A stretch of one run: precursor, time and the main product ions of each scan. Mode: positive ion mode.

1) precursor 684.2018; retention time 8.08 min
* (73.0477,11)
* (147.0656,25)
* (207.0316,48)
* (221.0850,55)
* (266.9968,28)
* (281.0482,31)
* (324.9895,16)
* (341.0197,219)
* (355.0690,102)
* (400.9824,25)
* (429.0876,305)
* (445.1109,13)
* (489.0548,18)
* (684.2026,999)

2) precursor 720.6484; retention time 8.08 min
* (579.5341,999)
* (603.5812,32)
* (605.5487,32)
* (660.4932,44)
* (720.6520,155)

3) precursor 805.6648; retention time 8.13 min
* (59.0627,49)
* (143.1538,40)
* (413.2677,132)
* (414.2708,222)
* (415.2724,147)
* (534.4188,27)
* (576.5037,20)
* (588.4665,19)
* (667.4856,20)
* (743.4603,27)
* (745.4640,29)
* (745.4977,47)
* (788.6434,21)
* (805.6618,999)

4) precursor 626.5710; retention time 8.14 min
* (221.0869,32)
* (222.0827,41)
* (313.2686,87)
* (327.2903,464)
* (339.2885,332)
* (339.3087,30)
* (341.2963,30)
* (353.3047,51)
* (591.5294,999)

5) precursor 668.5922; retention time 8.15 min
* (651.3931,53)
* (668.5900,999)

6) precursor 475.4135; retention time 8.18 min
* (107.0480,265)
* (149.0601,526)
* (163.1146,89)
* (167.0724,90)
* (419.3460,999)
* (475.4081,146)

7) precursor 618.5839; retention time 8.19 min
* (88.0748,180)
* (88.1141,999)
* (123.1154,86)
* (228.2692,317)
* (413.2695,40)
* (479.4698,213)
* (545.5237,136)

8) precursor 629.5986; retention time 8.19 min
* (183.1754,32)
* (384.3306,40)
* (411.3452,480)
* (412.3507,999)
* (439.3770,208)
* (440.3824,469)
* (467.4101,38)
* (468.4153,56)
* (556.5074,54)

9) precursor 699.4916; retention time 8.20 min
* (88.1139,89)
* (89.1133,34)
* (579.5215,38)
* (579.5427,156)
* (601.4954,101)
* (601.5186,306)
* (699.4889,999)

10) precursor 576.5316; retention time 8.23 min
* (88.1116,16)
* (102.1308,53)
* (133.0873,28)
* (191.1116,21)
* (277.2156,121)
* (321.2369,37)
* (439.1226,43)
* (447.2610,90)
* (541.3621,12)
* (559.3600,44)
* (559.3853,137)
* (559.4094,48)
* (559.4628,48)
* (576.5309,999)

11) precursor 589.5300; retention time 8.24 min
* (59.0621,148)
* (589.5361,999)

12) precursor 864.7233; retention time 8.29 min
* (88.1141,124)
* (184.0780,16)
* (493.3293,21)
* (580.5255,7)
* (679.4163,15)
* (717.4532,7)
* (721.4699,7)
* (743.4509,19)
* (763.5917,31)
* (804.4277,20)
* (804.4554,30)
* (804.4965,41)
* (861.9778,8)
* (864.7234,999)

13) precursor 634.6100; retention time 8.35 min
* (88.1189,36)
* (262.2521,422)
* (280.2672,96)
* (598.5875,70)
* (616.5981,999)
* (616.6299,30)
* (617.4167,32)
* (634.6174,220)

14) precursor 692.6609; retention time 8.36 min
* (395.3266,137)
* (407.3191,56)
* (413.2662,84)
* (429.3522,57)
* (446.3108,29)
* (469.4158,30)
* (493.4378,123)
* (587.4959,33)
* (619.5140,34)
* (632.4508,312)
* (674.6453,36)
* (692.6707,999)

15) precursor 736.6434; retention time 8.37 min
* (100.1125,159)
* (179.0045,27)
* (336.1809,37)
* (345.2011,9)
* (431.2765,106)
* (509.4536,35)
* (551.5091,24)
* (579.5248,12)
* (676.4720,80)
* (701.5137,54)
* (701.5840,121)
* (701.6147,27)
* (736.6450,999)

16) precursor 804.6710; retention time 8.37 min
* (302.1401,30)
* (413.2673,999)
* (414.2697,932)
* (505.3860,86)
* (531.3962,57)
* (744.4630,35)
* (744.4948,56)
* (787.6410,42)

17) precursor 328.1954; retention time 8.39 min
* (73.0287,185)
* (88.1090,90)
* (133.0835,216)
* (173.1261,127)
* (174.9975,223)
* (175.9922,160)
* (223.9488,72)
* (251.0017,76)
* (283.1704,364)
* (283.1870,202)
* (311.1617,212)
* (311.1801,42)
* (328.1998,999)

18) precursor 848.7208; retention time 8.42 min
* (100.1129,346)
* (521.4383,173)
* (547.4150,472)
* (549.4802,827)
* (551.5162,237)
* (575.4880,233)
* (575.5038,622)
* (575.5330,181)
* (577.5179,999)
* (603.5207,619)
* (603.5536,186)
* (761.5812,278)
* (812.6402,144)
* (813.6705,359)

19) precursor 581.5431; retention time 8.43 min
* (311.2582,183)
* (313.2830,221)
* (339.2818,174)
* (339.2959,89)
* (563.5414,801)
* (581.5455,999)

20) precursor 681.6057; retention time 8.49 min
* (381.2991,83)
* (383.3182,392)
* (384.3207,497)
* (407.3160,592)
* (408.3197,832)
* (409.3298,86)
* (410.3392,98)
* (464.3857,98)
* (494.4320,104)
* (548.4696,120)
* (575.5035,105)
* (576.5076,999)
* (608.3941,233)
* (664.4598,570)

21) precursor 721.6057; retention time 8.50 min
* (59.0636,106)
* (321.2095,30)
* (377.2389,33)
* (451.2177,221)
* (579.5384,107)
* (580.5364,829)
* (606.5524,181)
* (661.3807,29)
* (661.5001,180)
* (721.6044,999)

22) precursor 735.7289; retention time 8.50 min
* (59.0672,70)
* (88.1133,832)
* (184.0771,74)
* (630.6135,999)
* (648.6230,554)
* (648.6494,139)
* (675.5797,189)

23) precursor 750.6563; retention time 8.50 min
* (88.1137,945)
* (100.1136,32)
* (439.3820,100)
* (547.4594,60)
* (547.4883,30)
* (549.4881,65)
* (750.6622,999)

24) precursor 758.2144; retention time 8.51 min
* (147.0651,24)
* (184.0752,10)
* (207.0364,9)
* (221.0849,36)
* (266.9938,16)
* (281.0514,196)
* (326.9671,25)
* (341.0187,84)
* (355.0727,60)
* (415.0204,16)
* (415.0425,47)
* (429.0887,105)
* (503.1089,125)
* (758.2203,999)

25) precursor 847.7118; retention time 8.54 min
* (517.2637,27)
* (548.4211,21)
* (548.4768,41)
* (550.4903,52)
* (556.4614,28)
* (575.5068,26)
* (602.5298,50)
* (662.6121,85)
* (760.5784,99)
* (787.4952,22)
* (787.5355,55)
* (812.6707,49)
* (830.6818,33)
* (847.7135,999)

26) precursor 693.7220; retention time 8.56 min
* (88.1132,317)
* (262.2561,13)
* (340.3557,15)
* (455.4213,13)
* (579.5400,25)
* (588.6066,10)
* (606.6147,145)
* (620.5447,35)
* (658.5944,58)
* (693.7245,999)

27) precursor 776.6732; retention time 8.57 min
* (88.1137,486)
* (184.0741,62)
* (225.1211,58)
* (445.2018,117)
* (446.1984,86)
* (519.3498,44)
* (519.4413,66)
* (573.4855,69)
* (591.3797,134)
* (591.5140,58)
* (599.4891,118)
* (716.4561,626)
* (758.5709,40)
* (776.6713,999)

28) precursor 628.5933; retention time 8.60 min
* (183.1787,25)
* (341.2692,17)
* (341.3087,78)
* (355.3320,18)
* (357.2715,18)
* (383.3051,37)
* (383.3244,91)
* (411.3498,199)
* (439.3699,29)
* (439.3943,20)
* (467.4094,116)
* (593.5494,68)
* (611.5612,35)
* (628.5981,999)

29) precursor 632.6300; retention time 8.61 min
* (85.1021,12)
* (266.2798,197)
* (284.2861,33)
* (614.6199,284)
* (632.6316,999)

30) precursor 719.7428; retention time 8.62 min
* (80.9477,81)
* (88.1134,629)
* (184.0706,280)
* (185.0805,127)
* (398.3374,139)
* (419.2996,143)
* (604.5179,401)
* (604.5691,57)
* (632.6421,293)
* (661.5244,530)
* (661.5457,509)
* (661.5657,60)
* (701.6629,308)
* (719.7356,999)

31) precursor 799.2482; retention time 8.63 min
* (149.0217,162)
* (391.2801,451)
* (392.2849,408)
* (497.3721,296)
* (499.3828,132)
* (500.3811,198)
* (523.4110,202)
* (524.3977,253)
* (524.4138,152)
* (525.3990,152)
* (525.4114,405)
* (578.5072,212)
* (578.5394,159)
* (799.2422,999)

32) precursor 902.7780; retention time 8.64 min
* (88.1130,49)
* (293.2080,71)
* (313.2733,42)
* (575.4996,288)
* (601.5214,72)
* (603.4537,162)
* (603.5321,999)
* (605.4727,278)
* (629.4720,368)
* (631.4865,143)
* (815.6959,42)
* (885.7050,57)
* (885.7313,72)
* (885.7725,55)

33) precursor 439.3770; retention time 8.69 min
* (95.0852,355)
* (102.1283,123)
* (109.1013,127)
* (439.3792,999)

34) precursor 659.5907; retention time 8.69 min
* (123.1180,35)
* (385.3210,93)
* (412.3487,96)
* (413.3484,241)
* (439.3851,332)
* (440.3827,640)
* (441.3776,999)
* (442.3829,767)
* (442.4097,116)
* (468.4156,34)
* (470.4194,240)
* (574.5245,76)
* (586.5435,153)
* (623.4924,119)

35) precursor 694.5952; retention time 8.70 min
* (397.3267,35)
* (421.3270,32)
* (575.5063,36)
* (579.5338,999)
* (694.5947,115)

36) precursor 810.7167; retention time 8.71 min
* (184.0704,62)
* (493.4215,180)
* (495.4366,368)
* (519.4380,292)
* (521.4547,522)
* (523.4709,340)
* (537.4153,60)
* (547.4704,271)
* (549.4834,122)
* (575.4988,213)
* (577.5244,87)
* (775.6806,287)
* (793.6870,234)
* (810.7073,999)

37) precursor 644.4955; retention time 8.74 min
* (133.0843,9)
* (459.2722,110)
* (459.2863,22)
* (555.2883,74)
* (609.4037,19)
* (609.5714,55)
* (627.4672,29)
* (644.4925,999)

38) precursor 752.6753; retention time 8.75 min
* (88.1136,379)
* (521.4556,44)
* (549.4843,12)
* (752.6736,999)

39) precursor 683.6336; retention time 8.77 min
* (383.3168,114)
* (384.3195,151)
* (409.3348,169)
* (410.3354,277)
* (437.3631,356)
* (438.3644,567)
* (465.3932,441)
* (466.3983,999)
* (467.4117,299)
* (468.4132,763)
* (494.4286,139)
* (496.4457,184)
* (522.4594,258)
* (550.4904,310)

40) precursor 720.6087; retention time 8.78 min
* (421.3349,59)
* (423.3446,66)
* (505.4269,31)
* (519.4385,66)
* (579.5347,999)
* (601.5176,116)
* (605.5488,43)
* (720.6095,425)

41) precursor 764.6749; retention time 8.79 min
* (100.1129,56)
* (102.1286,31)
* (579.5320,999)
* (764.6699,367)

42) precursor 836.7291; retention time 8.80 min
* (519.4464,153)
* (521.4536,234)
* (537.4042,80)
* (545.4479,182)
* (547.4727,317)
* (549.4862,207)
* (563.4649,79)
* (573.4675,87)
* (573.4901,191)
* (601.5165,186)
* (716.4681,76)
* (801.7026,505)
* (819.6978,119)
* (836.7267,999)

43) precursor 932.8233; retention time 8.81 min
* (88.1136,207)
* (491.3706,130)
* (601.5096,91)
* (603.5393,819)
* (613.4879,79)
* (615.4988,999)
* (631.4874,147)
* (633.4968,415)
* (635.5276,67)
* (773.6266,375)
* (879.7474,205)
* (897.7503,980)
* (915.7795,290)
* (929.8680,65)

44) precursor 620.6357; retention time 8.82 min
* (233.1935,10)
* (266.2872,251)
* (284.2890,32)
* (284.3049,11)
* (354.3768,135)
* (602.5106,33)
* (602.6199,340)
* (603.4013,33)
* (603.4282,25)
* (620.6293,999)

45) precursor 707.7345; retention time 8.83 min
* (88.1143,235)
* (317.2078,266)
* (411.3475,405)
* (413.2699,205)
* (434.3316,210)
* (491.4017,434)
* (493.4037,206)
* (519.4352,488)
* (521.4547,360)
* (523.4631,166)
* (524.4680,518)
* (547.4619,236)
* (608.6322,179)
* (707.7338,999)

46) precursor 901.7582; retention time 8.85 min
* (59.0634,20)
* (600.5012,19)
* (601.5226,157)
* (602.5213,150)
* (603.5379,49)
* (604.5181,63)
* (604.5522,30)
* (628.4633,26)
* (630.4871,26)
* (713.5696,35)
* (865.6887,43)
* (866.7394,54)
* (884.7638,30)
* (901.7560,999)

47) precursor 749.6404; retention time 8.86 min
* (59.0631,116)
* (161.1346,8)
* (264.2664,13)
* (467.3060,14)
* (521.4548,7)
* (543.4403,19)
* (549.3863,11)
* (550.4886,5)
* (632.6334,21)
* (632.6577,5)
* (650.6371,5)
* (689.5373,17)
* (749.6385,999)

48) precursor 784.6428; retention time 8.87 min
* (146.9827,123)
* (184.0735,180)
* (261.2259,218)
* (487.3727,740)
* (489.3947,999)
* (495.4317,195)
* (523.4797,185)
* (569.4615,129)
* (595.4560,296)
* (597.4855,835)
* (601.5099,331)
* (725.4973,501)
* (749.5993,185)
* (767.6281,888)

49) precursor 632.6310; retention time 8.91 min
* (250.2571,39)
* (252.2667,30)
* (264.2691,271)
* (333.2473,57)
* (614.6351,62)
* (632.6246,999)

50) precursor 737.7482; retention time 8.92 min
* (432.2921,118)
* (438.3684,302)
* (439.3697,351)
* (440.3771,363)
* (441.3824,121)
* (517.4250,111)
* (518.4364,162)
* (519.4329,657)
* (520.4375,999)
* (521.4428,435)
* (522.4478,497)
* (579.5402,310)
* (702.5903,153)
* (720.6211,150)

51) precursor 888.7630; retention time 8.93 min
* (571.4753,122)
* (573.4872,202)
* (575.5039,106)
* (591.4896,55)
* (597.4911,80)
* (599.4990,166)
* (601.5211,68)
* (835.7263,51)
* (853.7275,999)
* (871.7427,60)
* (888.7588,847)

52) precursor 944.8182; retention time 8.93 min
* (88.1134,29)
* (100.1098,25)
* (100.1201,6)
* (102.1257,24)
* (827.7183,25)
* (944.8197,999)

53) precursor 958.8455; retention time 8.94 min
* (88.1121,77)
* (739.5635,47)
* (851.5037,38)
* (923.7439,40)
* (958.8381,999)

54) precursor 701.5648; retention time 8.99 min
* (581.5338,103)
* (701.5668,999)

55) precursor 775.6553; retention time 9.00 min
* (59.0624,61)
* (221.0786,32)
* (445.2003,251)
* (463.2130,28)
* (690.5485,151)
* (690.5797,101)
* (715.4484,718)
* (775.6497,999)

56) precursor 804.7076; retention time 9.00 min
* (88.1129,224)
* (413.2662,171)
* (414.2671,249)
* (493.4220,130)
* (519.4399,21)
* (521.4553,45)
* (547.4659,52)
* (548.4732,25)
* (573.4813,43)
* (575.4778,37)
* (575.5048,114)
* (601.5327,31)
* (787.6350,32)
* (804.6998,999)

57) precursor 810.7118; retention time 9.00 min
* (489.3970,410)
* (495.4400,394)
* (515.4088,107)
* (517.4223,180)
* (523.4692,373)
* (537.4510,812)
* (551.5146,128)
* (565.4831,544)
* (577.5085,152)
* (593.5067,258)
* (623.4952,111)
* (793.6414,448)
* (793.6942,82)
* (810.7234,999)

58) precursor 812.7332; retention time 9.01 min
* (184.0722,77)
* (495.4316,131)
* (521.4554,829)
* (523.4684,999)
* (539.4672,81)
* (549.4834,405)
* (551.5148,134)
* (567.4895,78)
* (627.5464,121)
* (727.5927,94)
* (753.5773,79)
* (777.6854,129)
* (795.7019,266)
* (812.7289,825)

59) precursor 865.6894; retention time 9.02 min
* (547.4713,54)
* (548.4749,73)
* (549.4943,39)
* (550.4897,92)
* (573.4908,65)
* (574.4896,99)
* (575.4986,58)
* (576.5045,76)
* (592.4915,21)
* (601.5236,20)
* (602.5195,72)
* (830.7308,229)
* (848.7383,57)
* (865.6887,999)

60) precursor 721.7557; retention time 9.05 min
* (88.1141,41)
* (451.2211,88)
* (579.5344,90)
* (580.5375,999)
* (606.5598,43)
* (721.7496,104)

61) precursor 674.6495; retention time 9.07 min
* (359.3464,167)
* (467.4110,47)
* (474.4335,57)
* (639.6200,999)
* (657.4828,44)
* (657.6421,47)
* (674.6573,191)

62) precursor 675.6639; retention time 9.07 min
* (360.3522,216)
* (640.6280,999)
* (675.6662,140)

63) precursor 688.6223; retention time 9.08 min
* (133.0851,97)
* (414.3564,78)
* (441.3947,89)
* (442.3822,126)
* (443.3981,194)
* (468.4030,116)
* (469.4094,131)
* (469.4286,141)
* (470.4200,359)
* (471.4167,281)
* (471.4401,200)
* (503.3011,447)
* (615.5763,95)
* (688.6243,999)

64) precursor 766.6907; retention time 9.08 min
* (83.0873,11)
* (100.1133,139)
* (184.0741,9)
* (440.3754,11)
* (467.4027,11)
* (468.4106,26)
* (579.5157,10)
* (579.5463,9)
* (580.5321,10)
* (581.5386,94)
* (681.6168,21)
* (681.6316,22)
* (706.5763,10)
* (766.6880,999)

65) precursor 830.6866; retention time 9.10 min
* (88.1128,218)
* (500.4508,101)
* (519.4395,999)
* (521.4547,480)
* (547.4611,124)
* (573.4856,278)
* (574.4865,351)
* (575.5040,121)
* (599.5062,121)
* (601.5182,220)
* (602.5214,102)
* (770.5447,152)
* (812.7134,263)
* (813.6508,358)

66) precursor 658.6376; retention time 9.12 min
* (360.3533,237)
* (640.6273,999)

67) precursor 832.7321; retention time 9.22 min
* (88.1134,175)
* (281.0542,23)
* (355.0707,21)
* (519.4293,20)
* (521.4537,52)
* (535.4361,26)
* (573.4860,62)
* (575.4940,43)
* (576.4996,20)
* (601.5182,101)
* (603.5396,26)
* (772.5942,45)
* (815.6852,21)
* (832.7322,999)

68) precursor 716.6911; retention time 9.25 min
* (59.0636,252)
* (437.3795,31)
* (460.3445,24)
* (496.4445,25)
* (499.4603,17)
* (600.4971,64)
* (609.2654,18)
* (716.6928,999)

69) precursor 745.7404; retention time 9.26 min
* (88.0744,32)
* (88.1133,378)
* (261.2267,25)
* (465.3958,27)
* (467.4189,54)
* (517.4160,81)
* (517.4443,36)
* (519.4312,36)
* (545.4525,129)
* (547.4415,22)
* (573.4843,30)
* (601.5005,69)
* (727.6219,136)
* (745.7434,999)

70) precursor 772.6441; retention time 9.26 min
* (161.1354,35)
* (473.3597,110)
* (499.3820,96)
* (501.3946,46)
* (527.4146,47)
* (549.4870,511)
* (712.5659,46)
* (772.6398,999)

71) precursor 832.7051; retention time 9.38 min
* (88.1145,366)
* (100.1141,75)
* (521.4543,999)
* (523.4713,453)
* (535.4319,44)
* (549.4872,436)
* (552.5261,63)
* (559.4289,91)
* (575.5015,317)
* (577.5112,236)
* (603.5190,56)
* (603.5485,47)
* (815.6741,329)
* (815.7668,44)

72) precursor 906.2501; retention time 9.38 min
* (295.1010,82)
* (341.0217,130)
* (355.0731,342)
* (429.0886,405)
* (475.0063,83)
* (603.5353,94)
* (604.5265,203)
* (606.5029,277)
* (606.5245,140)
* (606.5507,79)
* (651.1514,81)
* (820.6458,110)
* (870.7378,226)
* (906.2465,999)

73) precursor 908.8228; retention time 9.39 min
* (88.1134,91)
* (355.0740,25)
* (523.4726,34)
* (579.5288,18)
* (589.4778,21)
* (599.5057,69)
* (601.5127,69)
* (617.5073,42)
* (628.5245,14)
* (744.6122,28)
* (873.7996,47)
* (891.7748,81)
* (905.8860,17)
* (908.8155,999)

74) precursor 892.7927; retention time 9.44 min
* (573.4857,65)
* (575.5017,624)
* (576.5046,57)
* (577.5161,527)
* (592.4972,86)
* (593.5060,140)
* (601.5161,550)
* (603.5341,489)
* (618.5137,81)
* (619.5201,132)
* (839.7474,62)
* (857.7566,621)
* (875.7620,174)
* (892.7904,999)

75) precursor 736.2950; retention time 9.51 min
* (439.3673,206)
* (439.3910,258)
* (445.4308,156)
* (463.3752,212)
* (465.3856,265)
* (491.4074,109)
* (519.4399,999)
* (521.4788,56)
* (547.4650,345)
* (718.7192,132)

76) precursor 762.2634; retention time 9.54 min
* (184.0715,999)
* (467.4213,297)
* (489.3828,101)
* (523.4860,210)
* (744.7118,125)

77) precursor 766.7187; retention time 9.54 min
* (466.3979,266)
* (467.4060,502)
* (468.4130,770)
* (469.4162,646)
* (492.4124,350)
* (493.4173,477)
* (520.4442,622)
* (521.4477,770)
* (547.4708,182)
* (548.4756,591)
* (549.4789,999)
* (551.4944,262)
* (576.5064,223)
* (577.5100,408)

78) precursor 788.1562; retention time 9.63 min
* (184.0782,999)
* (577.5140,688)
* (771.6496,530)

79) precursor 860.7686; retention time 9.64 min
* (88.1135,264)
* (547.4718,15)
* (549.4862,290)
* (575.4988,63)
* (577.5135,41)
* (587.4701,11)
* (601.5184,11)
* (603.5350,22)
* (843.7043,52)
* (860.7602,999)

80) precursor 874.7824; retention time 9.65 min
* (88.1144,17)
* (100.1139,15)
* (102.1287,178)
* (575.4993,61)
* (576.5184,14)
* (577.5187,58)
* (591.5078,9)
* (601.5135,66)
* (603.5151,9)
* (603.5399,11)
* (618.5264,12)
* (857.7516,9)
* (871.9963,21)
* (874.7768,999)

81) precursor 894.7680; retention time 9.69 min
* (575.5021,67)
* (577.5165,95)
* (578.5215,75)
* (579.5266,119)
* (594.5189,62)
* (595.5185,72)
* (597.4843,172)
* (599.5001,121)
* (605.5512,71)
* (619.5275,43)
* (620.5277,127)
* (621.5338,157)
* (877.7192,153)
* (894.7627,999)

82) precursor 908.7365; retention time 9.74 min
* (589.5157,349)
* (591.5325,999)
* (593.5495,237)
* (603.5335,584)
* (605.5419,287)
* (617.5469,254)
* (823.6648,349)
* (823.6929,279)
* (848.6263,397)
* (848.6592,225)
* (873.7852,345)
* (891.7105,216)
* (891.7835,218)
* (908.7411,622)

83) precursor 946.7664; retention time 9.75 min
* (599.5074,73)
* (601.5157,173)
* (602.5217,67)
* (603.5306,167)
* (617.5132,60)
* (629.5518,132)
* (631.5619,125)
* (646.5381,78)
* (647.5449,138)
* (648.5612,59)
* (874.7133,58)
* (911.7941,238)
* (911.8226,106)
* (946.7739,999)

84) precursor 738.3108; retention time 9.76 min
* (265.2549,46)
* (439.3669,355)
* (465.3730,244)
* (467.4091,122)
* (495.4325,251)
* (521.4536,999)
* (521.4734,193)

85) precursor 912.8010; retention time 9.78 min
* (88.1132,145)
* (339.2909,30)
* (575.5024,32)
* (601.5148,999)
* (603.5325,277)
* (613.4808,45)
* (877.7187,50)
* (895.7266,202)

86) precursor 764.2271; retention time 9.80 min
* (184.0742,198)
* (467.4092,316)
* (491.4075,79)
* (519.4182,61)
* (521.4564,61)
* (547.4883,41)
* (549.4749,42)
* (579.5330,999)

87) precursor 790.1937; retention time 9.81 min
* (490.4928,421)
* (491.4044,632)
* (493.4299,712)
* (495.4237,211)
* (495.4394,132)
* (517.4201,999)
* (519.4069,271)
* (519.4359,522)
* (523.4937,109)
* (547.4454,222)
* (573.4937,398)
* (575.4983,447)
* (577.5226,114)
* (601.5149,175)

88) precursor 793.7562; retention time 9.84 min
* (493.4243,255)
* (494.4279,380)
* (495.4397,584)
* (496.4422,787)
* (519.4391,631)
* (520.4426,898)
* (521.4541,160)
* (522.4586,293)
* (547.4708,227)
* (548.4741,485)
* (550.4908,127)
* (575.5020,510)
* (576.5044,999)
* (578.5202,261)

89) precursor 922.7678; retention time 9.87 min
* (467.3742,48)
* (493.3880,50)
* (503.4098,28)
* (575.5036,32)
* (577.5172,118)
* (603.5327,288)
* (605.5479,526)
* (625.5106,27)
* (737.6502,25)
* (777.6831,46)
* (887.8029,100)
* (905.7469,30)
* (905.8117,84)
* (922.7705,999)

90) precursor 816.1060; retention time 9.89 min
* (184.0786,131)
* (517.4194,219)
* (519.4284,146)
* (519.4444,999)
* (599.5003,445)
* (601.5148,262)
* (601.5374,157)
* (742.7148,262)

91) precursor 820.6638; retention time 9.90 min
* (519.4401,266)
* (520.4436,678)
* (521.4507,999)
* (522.4587,904)
* (523.4628,861)
* (546.4595,375)
* (547.4645,527)
* (549.4804,343)
* (574.4902,259)
* (575.4954,422)
* (577.5090,264)
* (602.5214,562)
* (603.5253,858)
* (803.7020,343)

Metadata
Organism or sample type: Homo sapiens
Study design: Study of how chronic exercise training and an acute exercise session affect metabolic risk factors and adipose tissue in overweight adults. Adipose tissue was sampled before and one hour after a 1 h exercise session. Pooled plasma, lipid standards and experiment pools serve as controls.
Treatment: one hour after acute exercise
Method: QTOF positive mode
Material: subcutaneous adipose tissue
Project: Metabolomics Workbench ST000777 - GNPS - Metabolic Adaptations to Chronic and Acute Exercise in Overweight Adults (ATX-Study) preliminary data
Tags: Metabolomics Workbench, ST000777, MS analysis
